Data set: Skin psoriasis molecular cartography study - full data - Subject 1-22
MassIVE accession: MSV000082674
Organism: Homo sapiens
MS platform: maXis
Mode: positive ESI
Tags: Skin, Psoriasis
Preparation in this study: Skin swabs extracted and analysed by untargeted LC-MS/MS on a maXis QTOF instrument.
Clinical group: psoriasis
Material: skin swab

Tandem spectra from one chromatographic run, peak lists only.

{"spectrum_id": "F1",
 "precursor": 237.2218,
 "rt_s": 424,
 "mz_array": [237.2186,219.2127,121.1019,163.0742,220.2102],
 "intensity_array": [100,66,29,23,19]}

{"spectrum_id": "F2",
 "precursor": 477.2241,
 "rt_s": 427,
 "mz_array": [477.2251,307.1075,419.2334,279.0627,283.1744,363.1740,389.1732,251.0456,475.2966,364.1756,111.1108,181.0822,390.1809,153.0928,91.0591,187.0110,243.2261,245.0056,120.9910,280.0764,365.1870,133.0921,267.0012,171.0025,421.2328,125.0954,425.3318,387.3149,146.0557,281.2430,459.3037,399.2820,420.2474,351.2493,353.2593,398.3363],
 "intensity_array": [100,42,21,19,18,15,10,10,9,8,6,6,6,5,5,5,5,5,4,4,4,4,4,4,3,3,3,3,3,3,3,3,3,2,2,2]}

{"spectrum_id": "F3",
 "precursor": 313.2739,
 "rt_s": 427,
 "mz_array": [313.2762,299.0584,97.0976,95.0860,266.9931,213.1497,300.0669,311.1939,225.0482,226.1472,228.0266,179.1425,297.2547,311.1165,311.2972,221.2241,223.0981,149.1026,301.0807,239.2321,178.1654,272.9332,311.1550],
 "intensity_array": [100,81,28,28,27,24,23,22,20,20,20,19,19,18,18,17,17,16,13,13,11,10,9]}

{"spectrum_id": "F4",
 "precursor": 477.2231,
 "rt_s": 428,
 "mz_array": [477.2233,283.1734,251.0445,279.0614,475.3023,307.1110,363.1721,419.2327,353.2668,111.1226,420.2342,226.1670,383.3166,281.2509,280.2332,177.1165,308.1233,395.2899,147.0462,381.1704,209.1833,217.1541,399.2151,415.3560,280.0609,331.1516,97.1019,153.0869,227.0888,172.1023,255.2374,461.3526,284.1855,252.0444,133.0854,183.2114],
 "intensity_array": [100,25,19,19,18,13,11,10,6,5,5,5,5,4,4,4,4,4,3,3,3,3,3,3,3,3,3,3,3,3,3,2,2,2,2,2]}

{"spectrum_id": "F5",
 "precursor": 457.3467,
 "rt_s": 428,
 "mz_array": [457.3481,361.3347,91.0523,261.1375,95.0883,217.1542,130.0860,97.0611,180.9570,295.2552,171.1174,279.2605,273.2599,330.2200,213.1633,112.1194,299.2580,190.1666,258.0810,271.0592,278.2610,398.1775,414.1940,261.1794,339.3157,379.3620,455.3757,187.1508,441.3314,177.1651,367.1849,361.3741],
 "intensity_array": [100,10,6,6,6,5,5,5,4,4,4,4,4,4,4,3,3,3,3,3,3,3,3,3,3,3,3,3,3,3,2,2]}

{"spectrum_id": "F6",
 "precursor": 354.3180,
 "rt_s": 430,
 "mz_array": [354.3198,331.3036,332.3075,313.2892,349.2997,95.0180,117.0691,213.1677,293.2773,193.1186,338.2731,252.0034,139.1479,123.1158,161.0104,147.0833,125.1260,310.3154,277.1345,118.0708,337.1794,148.0909,253.2852,259.0723,285.2560,267.2512,113.0729,265.2503,132.0875,261.2509,338.3636],
 "intensity_array": [100,83,40,35,19,14,11,9,8,8,8,7,7,7,7,6,6,6,6,6,6,5,5,5,4,4,4,4,3,3,3]}

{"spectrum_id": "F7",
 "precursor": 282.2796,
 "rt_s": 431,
 "mz_array": [237.2155,237.1050,111.1138,265.2417,123.1192,240.2654,249.1195,205.2004,185.1887,247.2348,167.1812,186.0647,135.1117,261.2347,157.1171],
 "intensity_array": [100,73,60,51,48,48,47,45,43,39,38,38,30,29,23]}

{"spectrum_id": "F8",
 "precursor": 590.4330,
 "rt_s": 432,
 "mz_array": [590.4298,411.3597,412.3668,510.4459,139.1543,307.1502,89.0619,472.3192,309.1931,253.1225,449.3781,263.1161,370.1607,493.2880,279.1273,495.3842,588.3660,323.2569,570.4208,394.3494,307.2271,428.3490,571.3804,319.1810,362.2429,95.0899,545.4035,412.7133,509.4200,347.1841,466.4382,530.2867,587.3807,307.2699,511.4352,555.3361],
 "intensity_array": [100,22,14,8,6,5,5,5,5,5,5,4,4,4,4,4,4,4,4,4,3,3,3,3,3,3,3,3,3,3,2,2,2,2,2,2]}

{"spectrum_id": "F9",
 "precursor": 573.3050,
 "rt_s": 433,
 "mz_array": [573.3044,453.3524,493.4014,99.0488,265.1004,103.0642,405.2942,406.2859,311.2925,493.3603,257.1779,250.1936,226.1322,393.3174,344.3271,361.2655,381.2058,494.4021,571.3475,383.2953,167.1051,247.0731,470.3533,560.1149,271.2310,325.1812,375.2779,349.0823,537.4097,176.1175,435.3210,454.3688,507.2799,570.5024,312.2943,516.2623],
 "intensity_array": [100,2,2,2,1,1,1,1,1,1,1,1,1,1,1,1,1,1,1,1,1,1,1,1,1,1,1,1,1,1,1,1,1,1,1,1]}

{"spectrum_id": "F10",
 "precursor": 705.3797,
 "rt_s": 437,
 "mz_array": [705.3808,585.4301,586.4326,604.4395,239.0920,133.0856,309.1213,605.4606,626.4974,287.1482,625.4277,603.4576,309.1842,703.4189,472.3710,425.3323,117.0927,311.8498,321.2832,587.4464,279.0020,625.4951,221.0754,295.2653,311.2914,413.2206,341.3017,245.1389,429.2762,197.1329,243.1226,246.1493,233.1820,265.1085,360.1057,426.3252],
 "intensity_array": [100,9,3,2,2,1,1,1,1,1,1,1,1,1,1,1,1,1,1,1,1,1,1,1,1,1,1,1,1,1,1,1,1,1,1,1]}

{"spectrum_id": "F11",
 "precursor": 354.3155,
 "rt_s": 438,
 "mz_array": [331.3016,354.3149,332.3045,131.0904,295.2790,99.0632,307.2664,291.2556,132.0883,167.1735,95.0176,118.0832,245.2280,330.8290,79.0197,349.3167,314.2841,121.0641,331.7297,285.2676,101.0397,165.1139,167.1373,254.1331,332.2585,134.8714,313.2856],
 "intensity_array": [100,90,35,26,22,11,11,10,10,10,10,9,8,8,8,8,7,7,6,6,5,5,4,4,3,3,3]}

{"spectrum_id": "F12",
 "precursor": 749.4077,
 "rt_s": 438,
 "mz_array": [749.4086,629.4635,630.4581,649.4842,669.5056,631.4501,648.4855,630.5012,647.4886,645.4457,650.4978,99.0800,559.3976,175.1364,734.5620,133.0871,746.4617,381.2903,563.3531,164.9195,331.1710,541.4144,239.0944,249.1836,317.2321,335.1805,469.3337,223.0989,497.3846,227.1228,514.4448,233.0695,409.3121,582.4209,231.0724,266.1081],
 "intensity_array": [100,10,7,3,3,2,2,2,2,2,2,1,1,1,1,1,1,1,1,1,1,1,1,1,1,1,1,1,1,1,1,1,1,1,1,1]}

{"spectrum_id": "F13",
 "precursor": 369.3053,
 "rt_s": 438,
 "mz_array": [367.2797,109.1023],
 "intensity_array": [100,26]}

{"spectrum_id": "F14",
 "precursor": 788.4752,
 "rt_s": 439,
 "mz_array": [691.4957,692.4980,693.5099,108.0872,610.3868,518.6942,277.1963,101.0964],
 "intensity_array": [100,38,11,4,4,3,3,3]}

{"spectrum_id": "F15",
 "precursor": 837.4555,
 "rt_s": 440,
 "mz_array": [837.4582,717.5098,736.5198,737.5259,115.0719,834.5035,434.2581,117.0866,203.0948,311.2076,757.5522,309.2831,735.5144,835.5278,160.1223,221.1583,355.1458,738.5394,239.0962,812.0477,273.1481,234.1764,413.2209,800.5855,390.2750,348.3381,493.1451,577.3913,807.9990,602.8599,678.4048,282.1923,349.2773,494.0128,283.1065,543.9689],
 "intensity_array": [100,13,8,7,4,4,3,3,3,3,3,3,3,3,3,3,3,3,3,3,2,2,2,2,2,2,2,2,2,2,2,2,2,2,2,2]}

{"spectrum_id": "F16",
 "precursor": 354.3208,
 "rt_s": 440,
 "mz_array": [331.2983,354.3161,332.3029,313.2871,147.0865,349.3099,99.0600,173.1452,153.1350,109.0988,117.0733,97.1029,86.0539,313.1109,151.1453,157.1049,236.1727,100.0597,167.0900,332.1561,266.2462,296.2735,352.3223,331.2427,101.0404,77.0039],
 "intensity_array": [100,75,64,55,20,18,14,13,13,12,11,11,10,10,9,9,9,9,8,7,6,6,5,5,5,4]}

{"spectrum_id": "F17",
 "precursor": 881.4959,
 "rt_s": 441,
 "mz_array": [881.4864,761.5330,780.5432,781.5599,287.1800,507.3251,801.6121,879.5854,879.5480,311.2893,762.5639,321.1419,319.1917,83.0526,175.1323,407.9982,521.3785,645.4604,295.1474,692.4868,665.4964,194.1446,395.2644,429.2171,482.3338,547.3411,291.2638,337.1578,461.3282,877.5579,338.2274,553.3125,283.1791,415.2675,183.1081,275.1730],
 "intensity_array": [100,34,11,9,9,9,9,8,7,7,7,7,7,7,7,7,7,7,6,6,6,6,6,6,6,6,6,6,6,6,6,6,5,5,5,5]}

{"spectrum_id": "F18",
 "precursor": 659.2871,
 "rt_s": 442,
 "mz_array": [659.2858,657.4329,427.3400,581.2496,639.3074,229.1190,161.0624,395.1040,209.1571,253.1254,148.1173,639.4528,185.1360,294.1716,217.1359,639.4178,605.4370,231.1434,621.4836,189.1101,245.1931,333.1954,581.4493,433.3486,121.0987,233.1705,263.2373,295.1661,339.0323,340.2577,468.3471,207.1639,613.4553,638.3321,279.1669,638.4431],
 "intensity_array": [100,10,10,8,8,8,8,7,7,7,6,6,6,6,6,6,5,5,5,5,5,5,5,5,4,4,4,4,4,4,4,3,3,3,3,3]}

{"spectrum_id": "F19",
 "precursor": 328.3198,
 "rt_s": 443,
 "mz_array": [328.3242,311.2868,236.1334,285.2832,286.2815,250.1874,293.2029,256.2665,284.9793,310.3082,295.0552,311.3200],
 "intensity_array": [100,19,17,16,15,14,13,12,12,11,9,4]}

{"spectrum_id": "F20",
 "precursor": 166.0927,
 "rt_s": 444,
 "mz_array": [124.0893,125.0899,140.0803],
 "intensity_array": [100,26,19]}

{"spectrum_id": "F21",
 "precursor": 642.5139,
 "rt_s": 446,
 "mz_array": [642.5208,201.1360,625.4890,128.1178,163.1133,227.1354,141.0950,453.3354,417.1500,467.3612,269.1878,608.4223,175.0961,579.4156,609.4289,165.0645,353.2613,599.4720,521.3569,101.0959,337.2466,408.3479,172.1405,297.1841,528.3951,407.3274,572.2981,379.2398,400.2892,175.1306,243.1194,454.3295,499.3648,545.3775,309.2032,436.3233],
 "intensity_array": [100,31,25,24,23,22,21,21,20,20,19,18,18,17,17,17,17,16,15,14,14,13,13,13,13,12,12,12,12,12,12,12,12,12,11,11]}

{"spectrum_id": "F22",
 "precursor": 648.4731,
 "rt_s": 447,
 "mz_array": [648.4735,133.0867,177.1112,313.3109,221.1369,333.1886,289.1676,283.1716,309.1978,265.1635,153.1612,282.1059,385.2538,197.1285,183.2064,111.1088,353.2181,263.2275,198.1148,222.1442,114.1322,457.3188,243.1188,515.3544,611.4179,527.7968,591.4042,473.3814,173.0084,245.1442,378.2140,102.0711,296.2226,439.7331],
 "intensity_array": [100,17,12,10,9,8,8,7,7,7,6,6,6,6,6,6,6,5,5,5,5,5,5,5,5,5,4,4,4,4,4,4,4,4]}

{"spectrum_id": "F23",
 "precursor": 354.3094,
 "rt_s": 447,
 "mz_array": [331.3006,332.3045,313.2915,314.2906,99.0615,349.3065,333.2975,95.0136,97.1013,295.2816,135.0847,97.0473,181.1344],
 "intensity_array": [100,37,23,8,7,6,5,4,3,3,3,3,3]}

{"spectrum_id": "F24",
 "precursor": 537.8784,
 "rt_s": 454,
 "mz_array": [177.1110,89.0590,537.8770,377.2127,133.0860,313.3100,527.3903,428.3014,333.1812,529.3701,465.3133,131.0710,357.3345,221.1443,507.2728,266.1675,334.1976,163.1119,225.2517,169.1907,501.3357,211.1324,306.1784,414.7645,265.1711,480.2634,391.0811,113.0627,375.1989,426.7371,117.0932,356.1469],
 "intensity_array": [100,92,66,51,49,48,35,33,30,27,25,25,24,23,23,22,22,20,20,19,19,19,18,18,17,17,17,16,16,16,15,15]}

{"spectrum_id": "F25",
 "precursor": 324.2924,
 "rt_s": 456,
 "mz_array": [265.2500,283.2627,266.2578,195.1726,247.2403,267.1326,95.0864,153.1265,177.1636,209.1523,185.1868,141.1605,108.0894,199.1680,245.1589,139.1107,293.2537,241.1006,178.1664,181.1579,285.2835,143.1127,207.1035,122.1013,268.2103,127.1507,149.1425,111.1135,209.1892,185.1570,167.1423,248.2439,277.1435],
 "intensity_array": [100,31,27,26,21,18,16,15,13,13,12,12,11,11,11,10,10,10,10,10,10,10,10,9,9,9,9,8,7,7,7,7,6]}

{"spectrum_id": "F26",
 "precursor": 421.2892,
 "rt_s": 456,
 "mz_array": [421.2916,133.0836,406.3712,177.1091,247.1633,151.0971,275.2322,121.1045,405.3545,405.1494,403.3099,419.3136,335.1663,359.2014,361.3277,244.1045],
 "intensity_array": [100,12,12,7,7,6,5,5,5,4,4,3,2,2,1,1]}

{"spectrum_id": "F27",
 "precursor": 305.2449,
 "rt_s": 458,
 "mz_array": [305.2417,123.0641,211.1200,215.0454,101.0238,155.1052,264.1632],
 "intensity_array": [100,24,20,14,13,12,10]}

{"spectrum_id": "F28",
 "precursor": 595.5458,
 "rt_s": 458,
 "mz_array": [595.5476,577.5390,578.5242,275.0501,110.1063,91.0573,237.1838,124.0865,509.4446,101.0406,167.0660,247.2388,187.1453,343.2708,159.0817,217.1366,321.2299,383.3535,263.2008,325.2597,558.4092,593.4788,331.2997,593.3881,304.2726,359.2633,324.3220,561.3118,575.3423,327.1924,327.2650,299.2462,309.2312,155.1404,157.0655,177.1083],
 "intensity_array": [100,8,7,6,6,6,5,5,5,4,4,4,4,4,4,4,4,4,3,3,3,3,3,3,3,3,3,3,3,3,3,3,3,3,3,3]}

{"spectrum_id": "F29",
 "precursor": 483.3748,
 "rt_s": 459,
 "mz_array": [483.3739,481.3634,97.1040,439.0256,123.0813,197.1363,189.1140,149.0468,209.0767,340.1333,307.2617,396.2914,227.0509,407.3162,481.3098,339.1804,190.1143,339.2922,232.2255,380.3652,301.2547,201.1551,425.3435,479.3614,448.3699,481.6636,237.1110,481.8302],
 "intensity_array": [100,56,17,16,15,14,13,12,11,10,10,10,9,9,9,8,8,8,8,7,7,7,7,5,4,4,4,2]}

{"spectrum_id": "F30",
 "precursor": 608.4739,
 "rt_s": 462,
 "mz_array": [309.2780,608.4722,310.2764,301.2731,177.1100,591.4384,96.0891,130.0621,529.3909,227.1470,142.0971,173.1248,184.1037,436.3701,199.0897,175.1256,605.3909,266.1662,460.3500,265.0726,309.1966,191.1266,218.1010,247.1165,407.3139,547.3597,98.0663,335.2986,295.1519,531.3478,572.3647,227.1228,349.2240,281.1759,495.3655,590.4208],
 "intensity_array": [100,67,28,21,18,15,14,14,14,12,12,12,12,11,10,10,10,9,9,9,9,9,8,8,8,8,8,8,7,7,7,7,7,7,7,7]}

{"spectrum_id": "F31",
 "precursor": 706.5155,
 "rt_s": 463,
 "mz_array": [706.5167,351.1412,117.0905,703.4402,133.0880,233.1728,184.1145,304.1366,157.1079,704.4914,321.2288,210.1342,379.2242,371.0804,87.0405,295.9259,505.3397,81.0652,349.2568,277.1007,287.1361,295.1672,686.5534,235.1216,349.2871,257.1726,689.5643,447.3205,435.3091,703.4800,159.1333,233.1375,645.4847,189.1613,309.2744,467.2617],
 "intensity_array": [100,8,7,7,7,7,6,6,6,6,5,5,5,5,5,4,4,4,4,4,4,4,4,4,4,4,4,4,3,3,3,3,3,3,3,3]}

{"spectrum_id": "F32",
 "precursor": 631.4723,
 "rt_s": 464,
 "mz_array": [631.4745,425.3357,201.0807,484.3735,289.2884,177.0895,307.1964,235.1464,407.3590,479.3177,211.1524,411.3644,449.3425,275.1544,629.4390,442.7694,113.0598,285.2505,276.2824,369.2336,541.3783,424.3617,274.2547,347.2727,388.1753,572.3982,279.1339,441.3223,176.1367,237.9367,349.1697,233.2136,271.1701,333.2784,569.4792,628.4094],
 "intensity_array": [100,22,14,12,11,10,10,9,9,9,8,8,8,8,8,8,7,7,7,7,7,7,7,7,7,7,6,6,6,6,6,6,6,6,6,6]}

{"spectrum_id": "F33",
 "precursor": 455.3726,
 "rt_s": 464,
 "mz_array": [455.3685,171.1103,396.3783,125.0988,413.2254,439.3384,395.2747,316.0614,327.0762,99.0424,139.1104,453.2933,147.0809,218.9602,294.1932,283.2035,453.3254,377.2253,453.1949,123.0402,413.3800,231.2047,440.3238,245.2213,437.3638],
 "intensity_array": [100,20,20,19,18,17,17,17,17,16,15,15,14,13,13,12,12,11,11,11,10,9,8,7,6]}

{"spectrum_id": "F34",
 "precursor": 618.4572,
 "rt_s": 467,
 "mz_array": [618.4580,413.9833,540.0032,329.9544,456.3566,204.9727,289.9400,247.9290,393.9733,311.9470,616.4243,274.9335,309.9528,225.9319,249.2352,215.1122,269.9395,229.9165,251.9262,397.3439,351.9550,249.9274,270.9114,228.0193,415.9824,244.9259,598.3373,279.1398,263.9480,203.1940,267.9356,295.1709,391.3078,287.1188,168.9748,203.1005],
 "intensity_array": [100,42,33,29,28,23,22,21,21,20,20,19,19,18,18,17,16,15,15,15,14,13,13,13,13,12,12,12,11,11,11,11,11,10,10,10]}

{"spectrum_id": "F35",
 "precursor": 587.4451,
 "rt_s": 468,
 "mz_array": [587.4495,273.2047,584.5483,427.3521,515.3898,155.1047,527.3773,134.0816,370.1261,383.3127,393.3072,310.3136,161.1161,501.3063,179.1419,190.1749,362.2953,396.2855,567.3873,392.3575,585.2180,229.1596,311.2550,467.3369,489.3021,421.2499,373.3196,535.4313,584.4547,534.4294,483.3559,569.3959,279.1689,408.3394,395.8707,450.3569],
 "intensity_array": [100,12,12,12,9,9,9,9,8,8,8,7,7,7,7,6,6,6,6,6,6,6,6,5,5,5,5,5,5,4,4,4,4,3,3,3]}

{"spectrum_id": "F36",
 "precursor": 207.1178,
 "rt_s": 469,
 "mz_array": [148.0882,166.0983,165.1122],
 "intensity_array": [100,93,84]}

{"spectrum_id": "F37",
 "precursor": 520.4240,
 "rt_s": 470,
 "mz_array": [309.2793,520.4214,310.2821,518.3723,233.0254,291.1886,311.2740,309.1397,174.1279,231.1939,411.0664,401.2585,269.1198,263.2039,263.1306,310.1726,295.2243,95.0834,479.8815,518.2373,398.3292,445.3643,503.3865,357.2234,315.2338,377.2556,168.0355,265.0617,427.3087],
 "intensity_array": [100,45,24,12,12,12,11,10,10,10,9,9,9,9,9,9,8,7,7,6,6,6,6,5,5,5,5,4,4]}

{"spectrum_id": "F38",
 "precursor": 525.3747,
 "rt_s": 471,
 "mz_array": [525.3776,507.4323,173.1280,96.0553,507.3775,247.1248,181.0459,463.4000,407.3223,409.3434,475.3606,508.3837,523.3950,265.8637,508.3507,485.3905,523.3716,477.3210,523.6031,230.0101],
 "intensity_array": [100,17,9,9,8,6,6,5,5,5,5,5,4,4,4,3,3,3,2,2]}

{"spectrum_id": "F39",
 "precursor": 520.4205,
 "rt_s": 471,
 "mz_array": [309.2805,503.3893,520.4193,310.2794,95.0484,349.3086,311.2991,189.1085,486.3302,295.1476,372.9975,221.1408],
 "intensity_array": [100,22,18,15,14,12,10,10,10,9,9,9]}

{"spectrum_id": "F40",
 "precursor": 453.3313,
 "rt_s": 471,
 "mz_array": [453.3316,349.2612,199.1465,95.0839,352.0069,291.1498,175.1061,255.2430,451.2307,139.1459,314.2045,360.8596,451.2989,451.3466,417.2390,226.2195,167.1024,211.1422,214.0562],
 "intensity_array": [100,14,13,12,10,9,9,8,8,8,8,8,6,6,5,4,4,3,3]}
